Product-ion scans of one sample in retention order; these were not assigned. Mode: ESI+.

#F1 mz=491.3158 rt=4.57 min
107.0888; 7
117.0753; 8
131.0910; 8
146.0262; 6
172.0951; 7
201.0846; 10
253.1246; 8
261.1106; 12
262.1215; 6
287.1308; 6
308.0002; 7
373.1559; 6
429.2310; 6
491.3161; 100

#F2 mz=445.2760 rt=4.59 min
121.0715; 2
145.1045; 2
161.0974; 1
163.0768; 2
172.0999; 4
177.1036; 1
215.1232; 1
279.8966; 1
312.1559; 1
329.1890; 1
335.2127; 2
357.1538; 1
369.1257; 2
445.2757; 100

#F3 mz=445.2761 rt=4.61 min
105.0711; 2
119.0976; 2
172.1020; 2
190.2353; 2
213.1304; 3
218.1281; 3
241.0899; 3
277.1102; 2
301.0269; 2
306.1649; 2
312.1525; 2
357.1840; 2
441.1278; 2
445.2772; 100

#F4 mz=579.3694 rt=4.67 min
143.0908; 7
198.1392; 7
229.0802; 6
243.1347; 7
261.1586; 7
311.0750; 7
324.2849; 6
371.2105; 6
375.2397; 6
377.2352; 7
417.2511; 6
464.1687; 8
479.2905; 7
579.3696; 100

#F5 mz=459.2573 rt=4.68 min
109.0993; 12
125.0458; 15
153.0522; 12
191.1468; 13
211.1006; 12
216.1188; 11
261.1068; 20
266.0392; 12
329.1995; 14
349.2550; 14
387.2372; 100
388.2385; 41
389.2505; 18
459.2523; 92

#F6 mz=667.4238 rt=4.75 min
90.9762; 7
117.0926; 8
200.1285; 7
239.1214; 6
359.9211; 7
385.2148; 6
469.7972; 7
475.9971; 10
477.9925; 11
559.0101; 9
622.0278; 100
623.0306; 13
649.1833; 7
667.4208; 59

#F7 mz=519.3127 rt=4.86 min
107.0861; 5
115.0762; 14
133.0653; 5
172.1037; 5
173.0952; 7
345.1874; 6
348.2342; 5
357.8947; 4
447.2929; 67
448.2970; 16
483.2598; 5
498.7314; 5
503.3141; 15
519.3119; 100

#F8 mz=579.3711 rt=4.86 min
133.1066; 10
147.1215; 10
149.1008; 9
171.1103; 10
182.0842; 10
211.0516; 9
233.0697; 9
250.1758; 9
326.1567; 10
365.1603; 9
525.2124; 10
561.3644; 23
562.3547; 15
579.3681; 100

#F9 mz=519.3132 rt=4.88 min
141.1189; 4
159.1206; 3
186.0764; 3
224.1331; 3
313.1966; 4
331.2047; 4
407.8583; 3
416.0580; 3
447.2944; 69
448.2949; 22
449.2998; 5
503.3181; 13
504.3206; 6
519.3123; 100

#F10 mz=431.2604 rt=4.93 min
81.0757; 3
115.0576; 3
151.0223; 3
171.0426; 3
175.0703; 3
199.1173; 3
204.0940; 2
213.0898; 3
323.0473; 2
325.1914; 3
331.2281; 3
359.2025; 3
371.2387; 7
431.2612; 100

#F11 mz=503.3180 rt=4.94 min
131.0865; 2
136.0773; 2
137.0997; 2
207.1140; 2
240.9941; 2
254.1030; 2
255.0642; 2
295.1400; 2
312.8730; 2
332.6695; 2
406.2297; 2
433.1655; 2
460.9233; 2
503.3196; 100

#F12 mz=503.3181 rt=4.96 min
117.0645; 2
119.0889; 4
137.0974; 2
173.0793; 2
205.0209; 2
205.0465; 2
235.1289; 2
249.0825; 2
254.0744; 3
288.8717; 2
313.2246; 2
483.2157; 2
500.3133; 2
503.3187; 100

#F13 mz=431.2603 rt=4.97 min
106.0658; 11
111.0496; 8
125.0924; 9
158.0984; 9
164.9304; 9
173.0950; 10
177.0567; 8
190.0926; 8
228.8635; 9
247.1377; 9
261.1424; 8
364.0249; 9
374.2427; 9
431.2603; 100

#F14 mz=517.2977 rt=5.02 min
115.0742; 23
130.0710; 12
147.0829; 19
175.0362; 13
263.1288; 12
309.1441; 11
371.1625; 14
385.9291; 12
445.2751; 100
446.2887; 16
447.2918; 12
501.3020; 14
503.3173; 13
517.2986; 75

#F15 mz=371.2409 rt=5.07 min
114.9617; 7
141.1048; 9
186.0548; 7
210.1168; 7
212.0985; 7
218.2608; 8
256.1069; 7
259.8591; 7
271.9326; 11
298.0005; 7
307.9970; 11
329.1906; 16
330.1945; 9
371.2404; 100

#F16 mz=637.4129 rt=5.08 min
139.0763; 11
153.0965; 11
162.0326; 11
162.9475; 17
232.1418; 11
325.0840; 15
377.1487; 14
408.0231; 12
492.3891; 11
518.0109; 11
606.2711; 11
619.4059; 23
635.4017; 41
637.4125; 100

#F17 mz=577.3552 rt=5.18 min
80.9504; 4
209.1408; 3
251.0223; 3
350.1249; 3
396.9069; 4
464.0316; 3
472.8053; 3
505.2748; 3
505.3345; 41
506.3361; 13
507.3379; 3
561.3597; 12
575.3204; 3
577.3545; 100

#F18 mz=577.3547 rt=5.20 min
123.0837; 2
159.0549; 2
164.9330; 2
297.1230; 2
306.1294; 2
306.9439; 2
403.2043; 2
447.2908; 6
505.3342; 45
506.3405; 11
507.3390; 4
561.3500; 3
571.8871; 2
577.3553; 100

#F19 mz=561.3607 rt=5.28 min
175.1375; 2
263.1963; 2
288.9326; 2
324.1237; 2
336.8493; 2
339.0752; 2
344.2495; 2
415.1539; 2
415.4984; 2
424.1344; 2
483.2419; 2
517.6032; 2
559.1648; 2
561.3593; 100

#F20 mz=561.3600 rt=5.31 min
100.0497; 2
173.0166; 2
186.1197; 2
198.1448; 2
202.0879; 2
219.1044; 2
227.1224; 2
314.8743; 2
352.8534; 2
380.8564; 2
447.2266; 2
478.4550; 2
559.3513; 3
561.3600; 100

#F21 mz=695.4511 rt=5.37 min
214.0690; 10
265.0187; 10
292.9105; 9
295.1195; 10
331.0182; 9
367.8473; 10
419.3086; 11
429.8698; 9
471.6993; 10
483.2290; 10
693.2686; 13
693.4392; 52
693.5259; 12
695.4504; 100

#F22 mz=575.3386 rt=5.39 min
115.0735; 15
133.0889; 18
295.1129; 13
323.1617; 11
341.0772; 11
471.0562; 12
480.2224; 14
503.3182; 54
504.3210; 38
516.0576; 13
537.8170; 12
539.3765; 11
572.0353; 11
575.3394; 100

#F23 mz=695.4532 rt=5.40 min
99.0460; 10
106.0638; 8
107.9643; 9
137.0602; 8
197.1163; 10
249.1140; 8
307.1530; 11
471.7598; 8
508.1257; 12
524.8271; 9
612.7484; 10
677.4388; 14
693.4335; 32
695.4522; 100

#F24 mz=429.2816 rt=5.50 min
107.9684; 3
109.0641; 2
120.9906; 2
162.9246; 2
209.9842; 2
256.0019; 2
278.1765; 2
306.9545; 2
316.2052; 2
339.1633; 3
376.8437; 2
387.2341; 11
388.2498; 2
429.2820; 100

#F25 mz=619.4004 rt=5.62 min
289.9431; 8
331.9534; 11
351.9584; 11
393.9693; 19
413.9787; 17
415.9717; 11
455.9870; 14
457.9823; 7
475.9904; 17
477.9874; 38
540.0059; 100
541.0073; 8
558.0167; 29
619.4023; 65

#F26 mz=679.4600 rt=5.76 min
677.4432; 1
679.4601; 100

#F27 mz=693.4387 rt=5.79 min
131.0704; 2
168.9352; 2
246.8817; 2
379.1591; 2
453.7677; 2
467.1762; 2
518.4091; 2
621.4201; 18
622.4274; 7
623.4321; 2
631.2947; 2
677.4634; 2
678.4599; 2
693.4381; 100

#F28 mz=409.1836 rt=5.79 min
63.0610; 10
90.9781; 8
102.0906; 7
110.0369; 10
129.9758; 7
172.0998; 8
189.0471; 8
210.0889; 13
228.9179; 8
244.1465; 9
284.9420; 8
309.1301; 9
342.1430; 8
409.1820; 100

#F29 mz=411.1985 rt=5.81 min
114.0893; 2
115.0086; 3
142.0581; 3
161.9591; 2
167.1058; 3
169.0488; 2
173.0793; 2
210.0932; 3
223.0954; 3
255.1340; 2
349.2587; 3
359.2535; 2
409.1805; 20
411.1982; 100

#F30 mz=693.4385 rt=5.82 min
155.1054; 1
202.0738; 2
249.1041; 2
424.9906; 1
487.1747; 2
621.4200; 15
622.4197; 4
650.5111; 2
664.7302; 2
667.3984; 1
675.4092; 1
677.4348; 3
691.3633; 2
693.4379; 100

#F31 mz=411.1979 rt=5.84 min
87.0483; 7
123.1211; 5
153.0988; 5
164.0786; 6
171.1189; 5
172.0963; 7
215.0531; 5
230.1315; 5
261.0813; 5
347.9555; 5
365.6653; 5
395.3832; 7
409.1815; 21
411.1987; 100

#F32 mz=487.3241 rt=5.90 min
98.9886; 3
139.0786; 3
147.0853; 3
147.1167; 3
151.0541; 3
172.0952; 4
254.0927; 4
313.1967; 3
340.9451; 3
390.9722; 3
429.1824; 5
445.2776; 8
446.2802; 3
487.3250; 100

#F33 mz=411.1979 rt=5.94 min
84.9595; 10
89.0578; 10
113.9663; 10
137.0649; 10
172.9592; 9
193.1229; 9
233.2580; 10
277.1827; 9
313.8798; 10
341.2317; 10
409.1732; 11
409.2274; 9
409.2812; 9
411.1976; 100

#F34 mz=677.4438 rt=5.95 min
89.0597; 2
117.0931; 2
172.0973; 2
175.0573; 2
254.1099; 2
262.1204; 2
327.2313; 2
372.8637; 3
397.0856; 2
461.7564; 2
496.9704; 2
595.0980; 3
657.3649; 2
677.4438; 100

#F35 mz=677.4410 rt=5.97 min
109.0973; 4
111.0455; 5
163.0033; 5
166.9487; 3
171.1207; 4
226.0721; 4
234.8914; 3
311.1312; 3
429.8865; 3
447.8368; 5
468.8022; 4
619.4418; 3
622.0374; 4
677.4438; 100

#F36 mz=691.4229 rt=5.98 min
115.0726; 9
133.0905; 10
273.1592; 10
295.9742; 9
350.3745; 9
427.3016; 9
473.7701; 8
569.2430; 9
572.0356; 10
599.6023; 10
619.4055; 17
620.4042; 14
631.0018; 9
691.4213; 100

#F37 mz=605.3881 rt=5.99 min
128.9849; 3
133.0905; 3
159.1211; 3
213.9789; 3
221.9122; 3
265.1224; 3
342.2533; 3
350.7542; 4
396.4122; 3
450.1876; 4
477.8120; 4
479.1862; 3
567.2193; 3
605.3857; 100

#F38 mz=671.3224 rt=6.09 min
99.0440; 12
125.0969; 11
131.0774; 13
135.0865; 15
146.0887; 12
164.9314; 13
189.0497; 11
437.0181; 11
474.0252; 16
488.8174; 11
537.6786; 12
547.7198; 11
590.9288; 12
671.3212; 100

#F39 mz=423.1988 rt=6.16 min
110.0352; 13
123.0380; 10
123.0837; 6
143.0171; 6
164.9361; 5
210.0844; 7
219.1339; 8
220.1446; 7
229.0953; 6
309.1424; 9
313.0383; 6
324.0129; 5
347.0552; 6
423.1990; 100

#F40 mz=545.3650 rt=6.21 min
89.0615; 3
117.0345; 3
127.0816; 3
133.1088; 3
172.0959; 3
211.1006; 3
241.0621; 3
254.1379; 2
322.8545; 2
389.7780; 2
491.7495; 3
503.3242; 4
504.3253; 4
545.3654; 100

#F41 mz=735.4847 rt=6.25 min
89.0578; 4
115.0791; 5
116.0837; 4
120.9994; 4
133.0860; 5
144.0779; 5
155.1056; 5
177.1231; 4
421.2654; 4
506.9526; 5
529.8521; 4
593.3872; 4
653.3390; 4
735.4836; 100

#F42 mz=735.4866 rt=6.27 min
87.0633; 5
99.0797; 5
107.9705; 4
118.0930; 4
133.0928; 4
166.0923; 6
172.1000; 7
177.1099; 4
283.1527; 7
414.9235; 4
534.4706; 4
611.2256; 5
651.2672; 4
735.4868; 100

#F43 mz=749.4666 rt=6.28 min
99.0441; 11
115.0778; 14
159.1152; 10
172.0956; 13
198.1394; 9
260.1765; 9
263.0643; 10
353.9676; 10
367.1519; 9
597.6324; 9
602.3416; 9
677.4515; 12
746.9622; 11
749.4655; 100

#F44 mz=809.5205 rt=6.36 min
98.9748; 2
106.0843; 2
115.0811; 2
173.1036; 2
273.1687; 2
448.0975; 2
540.0139; 2
566.6699; 2
689.0640; 2
716.9412; 2
737.4969; 7
738.5084; 2
807.9404; 2
809.5203; 100

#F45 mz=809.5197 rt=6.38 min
115.0771; 2
131.0712; 4
131.1024; 2
139.1021; 2
144.0771; 3
151.9179; 2
185.1257; 3
422.4575; 2
443.2645; 2
737.4966; 5
738.5041; 2
739.5082; 3
777.7984; 2
809.5213; 100

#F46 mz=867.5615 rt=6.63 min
131.0726; 3
132.0743; 3
165.0632; 3
177.1414; 4
327.1514; 4
441.1340; 3
474.0597; 3
510.7686; 3
544.7783; 3
644.7729; 3
699.8386; 3
795.5490; 8
797.5657; 3
867.5628; 100

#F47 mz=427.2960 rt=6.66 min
79.0529; 51
87.0487; 66
132.0808; 48
142.9457; 49
188.9212; 48
231.0796; 54
248.9601; 48
258.0256; 48
288.8650; 64
296.9392; 52
327.1555; 55
346.0076; 64
380.9107; 73
389.2400; 100

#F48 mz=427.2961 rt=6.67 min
87.0447; 78
102.0604; 75
106.0659; 81
115.0768; 72
155.0732; 79
164.9165; 100
175.1335; 89
184.0775; 79
200.1312; 81
221.9625; 74
229.0562; 70
273.1621; 74
313.1938; 77
314.2001; 100

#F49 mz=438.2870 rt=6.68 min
83.9781; 9
141.0953; 10
218.9485; 8
220.0767; 10
261.1554; 9
272.1444; 9
327.1559; 34
338.8630; 8
357.1976; 8
400.1337; 9
418.8283; 10
423.0869; 8
435.7835; 8
438.2844; 100

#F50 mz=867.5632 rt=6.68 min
172.0999; 4
289.1118; 5
339.1998; 5
376.2687; 5
381.0699; 5
420.1110; 4
479.2643; 4
606.2119; 5
645.2175; 5
679.0777; 4
795.5358; 8
797.5171; 5
863.6031; 5
867.5610; 100

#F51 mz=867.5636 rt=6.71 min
103.0409; 12
168.0190; 10
199.0778; 9
249.1122; 9
350.0914; 11
365.1676; 10
422.9437; 9
426.7877; 10
565.2602; 10
586.9193; 9
594.8452; 10
843.3093; 9
865.3098; 11
867.5605; 100

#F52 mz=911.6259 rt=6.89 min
117.0897; 2
176.1360; 1
284.8814; 2
293.2202; 2
409.3050; 1
427.1986; 2
444.7788; 2
574.2343; 1
750.1142; 1
784.8784; 2
896.7213; 2
908.6536; 1
909.6279; 4
911.6261; 100

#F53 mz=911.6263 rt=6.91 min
117.0919; 1
118.0941; 1
175.1333; 2
215.1786; 1
255.1245; 1
283.8488; 1
540.2772; 1
597.2090; 1
622.0345; 1
730.4297; 1
905.3150; 1
909.6201; 2
909.6812; 1
911.6254; 100

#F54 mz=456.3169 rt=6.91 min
111.8725; 60
117.0905; 73
125.0615; 58
130.1027; 56
137.1090; 53
141.0905; 51
160.1223; 62
163.1085; 58
185.0174; 78
206.0185; 51
217.1225; 100
313.2041; 70
370.1501; 65
389.2501; 63

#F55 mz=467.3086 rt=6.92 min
117.0922; 7
123.0903; 3
131.0705; 3
134.9686; 3
149.0740; 3
172.0319; 4
215.0649; 5
216.1305; 5
313.2036; 4
331.2099; 5
351.2605; 4
464.2935; 4
465.2513; 6
467.3060; 100

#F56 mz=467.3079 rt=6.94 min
117.0920; 9
135.0033; 4
149.1007; 4
172.1051; 4
189.0415; 4
203.1140; 7
254.1054; 4
331.2162; 5
389.2442; 5
405.2150; 5
429.2809; 6
464.3029; 8
465.2476; 7
467.3081; 100

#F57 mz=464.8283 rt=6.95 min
99.0816; 63
130.0855; 58
149.0643; 53
164.9330; 56
180.1443; 53
227.1134; 60
313.1955; 68
320.1379; 74
347.1797; 51
353.9037; 48
371.2405; 100
429.2865; 79
447.2982; 50
449.3019; 72

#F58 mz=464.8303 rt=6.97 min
98.9847; 64
117.0997; 75
148.1239; 61
161.0075; 66
164.9239; 94
172.1025; 63
173.0924; 70
233.1515; 62
252.1639; 80
308.1050; 70
327.1914; 69
371.2382; 76
383.1686; 100
435.7846; 61

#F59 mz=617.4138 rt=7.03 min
89.0586; 53
133.0843; 46
144.0780; 98
146.0911; 31
177.1125; 35
245.9468; 30
393.9697; 62
413.9721; 34
427.2123; 31
455.9920; 36
475.9899; 44
477.9947; 32
540.0002; 100
613.5377; 34

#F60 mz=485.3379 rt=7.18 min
115.0449; 34
117.0931; 71
144.0819; 27
172.0955; 61
198.1337; 27
233.1759; 27
253.1311; 28
254.1012; 79
256.1609; 41
313.2020; 63
368.1678; 28
389.2477; 43
429.2855; 100
447.2938; 39

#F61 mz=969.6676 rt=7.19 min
117.0902; 3
134.0257; 1
192.9488; 1
233.1783; 2
234.1766; 2
254.1013; 2
331.1667; 2
355.2029; 1
387.2152; 1
584.1967; 1
887.2686; 1
953.4427; 1
965.7072; 1
969.6678; 100

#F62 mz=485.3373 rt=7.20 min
107.9663; 31
115.0758; 29
122.1063; 30
133.0845; 32
155.0722; 31
172.0967; 100
173.1066; 42
254.1021; 31
331.2105; 47
337.1671; 34
357.2028; 29
371.2422; 53
389.2524; 36
448.3031; 48

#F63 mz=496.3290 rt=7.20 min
90.9723; 3
103.0773; 3
115.0790; 3
117.0926; 3
147.0057; 3
170.0923; 3
172.0968; 3
211.8929; 2
313.2003; 3
389.2481; 3
439.8575; 2
493.3209; 2
493.8200; 3
496.3288; 100

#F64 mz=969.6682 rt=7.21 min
175.1370; 3
177.1389; 2
212.0984; 2
235.1717; 2
291.2388; 1
293.2305; 2
316.1910; 2
318.1349; 2
461.2777; 1
522.9320; 2
610.6110; 1
684.8254; 1
967.6725; 2
969.6678; 100

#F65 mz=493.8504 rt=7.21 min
101.0626; 61
103.0732; 68
130.0846; 73
144.0773; 59
164.9305; 60
174.0722; 57
289.1322; 60
295.1640; 69
313.2052; 90
362.1763; 72
374.9202; 68
389.2578; 100
441.8905; 72
492.2434; 83

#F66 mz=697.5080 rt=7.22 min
102.0704; 60
103.0530; 47
117.0883; 51
133.0889; 63
144.0782; 90
164.9237; 49
166.0841; 43
172.0987; 63
177.1121; 100
215.1642; 44
231.1009; 46
254.0969; 50
322.0690; 43
694.1545; 52

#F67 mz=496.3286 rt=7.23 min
87.0447; 3
107.9655; 3
117.0892; 4
124.0872; 3
135.0819; 4
156.9476; 3
163.0770; 3
172.0988; 8
204.9783; 3
226.0511; 4
268.1160; 7
313.1988; 4
493.3227; 3
496.3288; 100

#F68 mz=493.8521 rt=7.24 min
101.0606; 95
117.0883; 92
177.0675; 81
184.0695; 81
236.1607; 70
310.1851; 91
313.1958; 88
319.6865; 78
333.0290; 73
361.9910; 69
389.2514; 100
390.2649; 79
446.2940; 69
481.3910; 69

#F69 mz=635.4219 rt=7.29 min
89.0652; 13
102.0705; 14
129.1000; 11
133.0853; 17
175.1046; 11
177.1119; 13
186.1903; 13
189.0963; 11
189.1156; 13
221.1547; 12
352.0959; 10
449.2262; 11
564.1597; 13
635.4135; 100

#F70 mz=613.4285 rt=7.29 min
89.0627; 69
90.0606; 41
90.9799; 42
101.0986; 32
109.0765; 55
115.0769; 50
131.0867; 32
133.0876; 100
134.0924; 48
156.9546; 33
172.0950; 44
177.1114; 41
187.1139; 43
256.8647; 39

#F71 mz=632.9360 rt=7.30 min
80.0549; 95
89.0604; 62
121.0825; 62
124.0805; 72
144.1082; 62
151.0845; 100
161.0168; 64
190.1256; 63
192.9405; 67
233.1729; 69
253.1342; 68
254.1011; 89
452.2781; 80
522.2911; 60

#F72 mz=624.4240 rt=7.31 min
331.9551; 4
351.9604; 2
393.9690; 4
413.9765; 3
415.9722; 2
455.9861; 3
475.9925; 4
477.9901; 7
540.0050; 12
541.0101; 3
558.0164; 6
622.0295; 100

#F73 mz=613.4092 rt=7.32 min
124.0836; 14
133.0933; 8
167.0874; 9
168.1057; 8
172.0965; 7
253.1469; 8
253.9953; 8
254.1010; 8
315.2019; 7
332.3071; 8
390.9329; 8
517.5854; 9
547.3480; 11
613.4017; 100

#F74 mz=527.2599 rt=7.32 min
110.0338; 13
122.9669; 10
133.0832; 8
159.9715; 10
210.0815; 11
253.1405; 10
254.0904; 8
268.1187; 9
323.1547; 10
407.1801; 8
409.1925; 10
469.3704; 10
525.3458; 15
527.2651; 100

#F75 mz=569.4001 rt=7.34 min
103.0409; 74
117.0951; 100
119.0976; 77
124.0429; 74
133.0848; 98
164.9224; 90
177.1155; 74
208.9827; 68
289.2200; 74
355.1975; 78
393.2082; 91
417.8930; 75
538.3566; 77
546.6689; 69

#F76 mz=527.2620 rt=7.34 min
97.1183; 10
110.0373; 8
132.9873; 6
143.0884; 7
145.0788; 7
164.9279; 11
196.0848; 7
197.1079; 7
210.0863; 7
347.1951; 7
353.2009; 6
525.3293; 8
525.3568; 14
527.2627; 100

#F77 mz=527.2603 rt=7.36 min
102.0675; 11
144.0805; 13
194.1104; 10
201.0943; 11
210.0836; 11
227.1974; 11
283.1927; 10
296.9120; 10
369.1908; 9
466.2957; 11
524.0000; 11
524.8324; 14
525.3493; 19
527.2570; 100

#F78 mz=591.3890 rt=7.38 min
107.9725; 8
145.0788; 7
156.0975; 7
223.1192; 8
249.9179; 7
271.1581; 8
319.7042; 7
346.9626; 7
384.0954; 7
504.3162; 7
508.3409; 7
549.2332; 7
572.2446; 7
591.3850; 100

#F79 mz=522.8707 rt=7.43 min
103.0734; 73
117.0873; 50
123.0881; 32
131.0704; 100
133.0836; 49
144.0747; 34
233.1758; 31
310.6999; 37
350.1808; 34
353.2083; 34
354.1843; 38
387.2424; 37
389.2527; 41
521.3097; 58

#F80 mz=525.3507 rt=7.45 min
89.0615; 2
102.0604; 2
117.0919; 7
175.1357; 3
194.1104; 2
210.0782; 3
280.9522; 2
313.1871; 3
330.1905; 2
335.1621; 2
413.2589; 3
447.2917; 3
512.8875; 2
525.3495; 100

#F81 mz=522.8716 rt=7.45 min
117.0922; 85
131.0703; 74
132.0763; 91
164.9211; 65
168.1081; 55
175.1292; 67
313.1982; 75
371.2433; 79
389.2488; 61
429.2917; 71
443.2548; 73
477.2749; 80
487.3226; 72
521.3067; 100

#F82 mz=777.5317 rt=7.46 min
141.0906; 2
164.9302; 2
172.0947; 2
207.1187; 2
350.8658; 2
422.0449; 2
535.3486; 2
540.8368; 2
558.7985; 2
774.1976; 2
774.5781; 2
774.9876; 2
775.5004; 2
777.5307; 100

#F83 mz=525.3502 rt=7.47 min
120.9950; 2
121.0803; 2
131.0706; 2
133.0871; 2
145.0669; 2
172.0972; 4
196.0237; 2
278.1202; 2
331.2154; 2
389.2567; 2
504.0693; 2
505.3331; 2
522.1592; 2
525.3496; 100

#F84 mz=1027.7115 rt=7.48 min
117.0916; 4
186.1172; 2
253.8877; 2
347.8373; 2
368.2747; 2
535.1188; 3
582.8425; 2
639.8005; 2
699.3660; 2
811.4236; 2
927.1611; 2
1000.5826; 2
1023.7619; 2
1027.7117; 100

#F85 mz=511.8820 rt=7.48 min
48.9771; 40
87.0429; 39
117.0898; 100
146.0960; 44
172.0964; 41
175.1309; 47
273.1623; 50
313.1966; 77
371.2437; 37
376.8554; 43
429.2816; 40
445.2626; 49
469.3830; 52
487.3309; 53

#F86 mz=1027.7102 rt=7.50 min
118.0959; 4
190.0434; 5
195.0839; 4
213.1507; 4
233.1734; 6
250.8996; 4
254.0926; 4
254.1189; 5
570.0922; 4
604.7786; 4
754.1329; 4
827.5984; 4
1024.7513; 7
1027.7126; 100

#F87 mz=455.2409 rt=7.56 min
133.1019; 9
138.0683; 20
145.1099; 8
167.0489; 9
171.1197; 9
172.1338; 8
177.0595; 8
217.1577; 8
226.0929; 9
233.1546; 9
238.1165; 10
301.1028; 12
407.2603; 8
455.2383; 100

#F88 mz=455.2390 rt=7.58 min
87.0417; 10
115.0797; 11
121.1027; 9
138.0640; 9
166.9512; 9
172.0934; 11
174.0879; 9
182.0788; 10
206.0414; 9
224.1569; 10
235.2479; 9
254.0967; 17
266.9837; 9
455.2406; 100

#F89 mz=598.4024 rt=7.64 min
89.0601; 5
102.0704; 6
103.0398; 5
105.0343; 7
107.0860; 5
107.9684; 7
124.0878; 5
133.0813; 8
168.1040; 5
187.0975; 5
220.8708; 6
225.7880; 5
471.0863; 6
598.3951; 100

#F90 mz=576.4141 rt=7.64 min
89.0577; 59
102.0704; 100
103.0744; 93
115.0747; 37
128.0719; 44
160.0997; 40
164.9228; 58
186.1279; 38
208.1013; 39
283.1391; 39
331.2353; 42
437.7791; 37
548.3435; 41
568.9249; 43

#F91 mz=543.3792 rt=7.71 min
117.0915; 100
118.0938; 67
138.0652; 49
172.0981; 55
213.1257; 43
255.1575; 43
268.1167; 63
313.2029; 60
387.2371; 57
389.2532; 67
429.2928; 60
447.2873; 45
487.3223; 69
541.2781; 55

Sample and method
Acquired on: maXis
Study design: Bacillus subtilis and Bacillus pumilus were inoculated with maize seed coat in soil and agar, and the rhizosphere was extracted with 80% methanol. The design compares inoculated samples with an LB-only control and soil-and-agar background.
Preparation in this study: Rhizosphere extracted with 80% methanol; maXis QTOF, C18 column, positive mode, 5 µL injection.
Run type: medium control
Method: C18 column, positive mode, maXis
Extract: 80% methanol
Title: 2015 10 05 BacilliInteractions
